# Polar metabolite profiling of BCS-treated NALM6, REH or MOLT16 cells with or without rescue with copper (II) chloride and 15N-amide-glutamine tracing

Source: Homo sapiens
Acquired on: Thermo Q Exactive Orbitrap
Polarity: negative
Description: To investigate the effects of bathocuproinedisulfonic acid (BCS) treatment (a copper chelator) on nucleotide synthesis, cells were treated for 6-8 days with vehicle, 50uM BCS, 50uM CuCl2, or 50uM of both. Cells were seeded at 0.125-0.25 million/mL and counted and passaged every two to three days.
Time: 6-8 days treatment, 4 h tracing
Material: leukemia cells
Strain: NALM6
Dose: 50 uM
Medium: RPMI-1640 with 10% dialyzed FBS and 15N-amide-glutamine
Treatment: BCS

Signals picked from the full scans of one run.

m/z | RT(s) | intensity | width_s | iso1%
294.994 | 611 | 2.2e5 | 15 | -
512.091 | 611 | 2.1e5 | 7 | -
134.049 | 611 | 2.0e5 | 7 | -
362.994 | 611 | 2.0e5 | 8 | -
383.067 | 611 | 1.9e5 | 9 | -
418.044 | 611 | 1.9e5 | 7 | -
425.016 | 611 | 1.9e5 | 4 | -
506.068 | 611 | 1.9e5 | 6 | -
245.031 | 611 | 1.9e5 | 19 | -
566.114 | 611 | 1.6e5 | 8 | -
275.014 | 611 | 1.6e5 | 9 | -
584.125 | 611 | 1.5e5 | 10 | -
523.076 | 611 | 1.5e5 | 4 | -
607.073 | 612 | 1.1e6 | 9 | -
256.237 | 612 | 1.6e5 | 9 | -
105.020 | 612 | 2.3e6 | 10 | -
119.037 | 612 | 2.1e6 | 10 | -
166.045 | 612 | 1.2e6 | 12 | -
606.076 | 612 | 1.2e6 | 7 | -
152.982 | 612 | 1.1e6 | 10 | -
128.001 | 612 | 9.1e5 | 10 | -
405.029 | 612 | 8.5e5 | 9 | 26
217.017 | 612 | 8.0e5 | 12 | -
365.054 | 612 | 5.8e5 | 15 | 22
488.072 | 612 | 5.6e5 | 9 | 31
258.039 | 612 | 4.4e5 | 9 | -
399.042 | 612 | 4.2e5 | 7 | -
98.025 | 612 | 4.0e5 | 6 | -
502.982 | 612 | 3.8e5 | 10 | 44
165.061 | 612 | 3.1e5 | 6 | -
174.965 | 612 | 2.6e5 | 13 | -
350.976 | 612 | 2.2e5 | 8 | -
605.004 | 612 | 2.1e5 | 9 | -
457.025 | 612 | 2.0e5 | 7 | -
303.034 | 612 | 2.0e5 | 10 | -
317.050 | 612 | 1.9e5 | 7 | -
364.058 | 612 | 1.9e5 | 10 | -
315.045 | 612 | 1.9e5 | 10 | -
381.543 | 612 | 1.8e5 | 9 | -
398.059 | 612 | 1.8e5 | 7 | -
319.079 | 612 | 1.7e5 | 4 | -
295.047 | 612 | 1.5e5 | 12 | -
441.051 | 614 | 1.8e6 | 6 | -
425.004 | 614 | 1.5e6 | 10 | 18
421.074 | 614 | 1.3e6 | 7 | -
520.992 | 614 | 5.8e5 | 6 | -
361.040 | 614 | 4.2e5 | 9 | -
539.003 | 614 | 3.1e5 | 6 | -
417.053 | 614 | 2.5e5 | 7 | -
505.033 | 614 | 2.4e5 | 6 | -
302.534 | 614 | 2.3e5 | 10 | -
88.012 | 614 | 2.4e6 | 6 | -
218.031 | 614 | 2.3e6 | 9 | -
131.000 | 614 | 2.2e6 | 12 | -
361.019 | 614 | 2.1e6 | 7 | -
207.016 | 614 | 2.1e6 | 10 | -
423.040 | 614 | 1.6e6 | 9 | -
379.029 | 614 | 1.5e6 | 6 | 11
73.030 | 614 | 9.5e5 | 10 | -
208.047 | 614 | 8.9e5 | 9 | -
161.011 | 614 | 6.4e5 | 10 | -
168.992 | 614 | 6.4e5 | 10 | -
608.072 | 614 | 4.5e5 | 10 | 31
461.025 | 614 | 4.3e5 | 6 | -
177.005 | 614 | 4.0e5 | 9 | -
110.026 | 614 | 3.3e5 | 12 | -
213.003 | 614 | 3.1e5 | 9 | -
253.051 | 614 | 2.9e5 | 3 | -
157.015 | 614 | 2.5e5 | 9 | -
299.039 | 614 | 2.5e5 | 10 | -
355.053 | 614 | 2.5e5 | 14 | -
412.052 | 614 | 2.3e5 | 11 | -
178.993 | 614 | 2.2e5 | 7 | -
481.040 | 614 | 2.1e5 | 10 | -
380.051 | 614 | 1.7e5 | 9 | -
401.030 | 615 | 2.0e5 | 9 | -
250.987 | 615 | 1.5e5 | 7 | -
245.972 | 617 | 4.3e5 | 5 | -
441.051 | 618 | 1.9e6 | 3 | 15
423.040 | 618 | 1.4e6 | 3 | -
341.073 | 618 | 7.8e5 | 9 | 15
599.020 | 618 | 7.7e5 | 3 | 24
281.028 | 618 | 5.2e5 | 19 | -
606.075 | 618 | 4.4e5 | 3 | -
251.018 | 618 | 2.4e5 | 4 | -
362.022 | 618 | 2.0e5 | 4 | -
129.026 | 618 | 9.7e5 | 7 | -
607.073 | 618 | 9.1e5 | 3 | -
405.029 | 618 | 9.0e5 | 3 | -
393.038 | 618 | 8.4e5 | 3 | -
386.067 | 618 | 7.8e5 | 3 | -
520.991 | 618 | 7.4e5 | 3 | -
361.039 | 618 | 7.3e5 | 3 | 25
601.071 | 618 | 5.9e5 | 9 | -
305.052 | 618 | 4.2e5 | 3 | -
209.023 | 618 | 3.9e5 | 4 | -
253.051 | 618 | 3.8e5 | 3 | -
140.985 | 618 | 3.8e5 | 7 | -
653.053 | 618 | 3.2e5 | 4 | -
122.026 | 618 | 3.1e5 | 6 | -
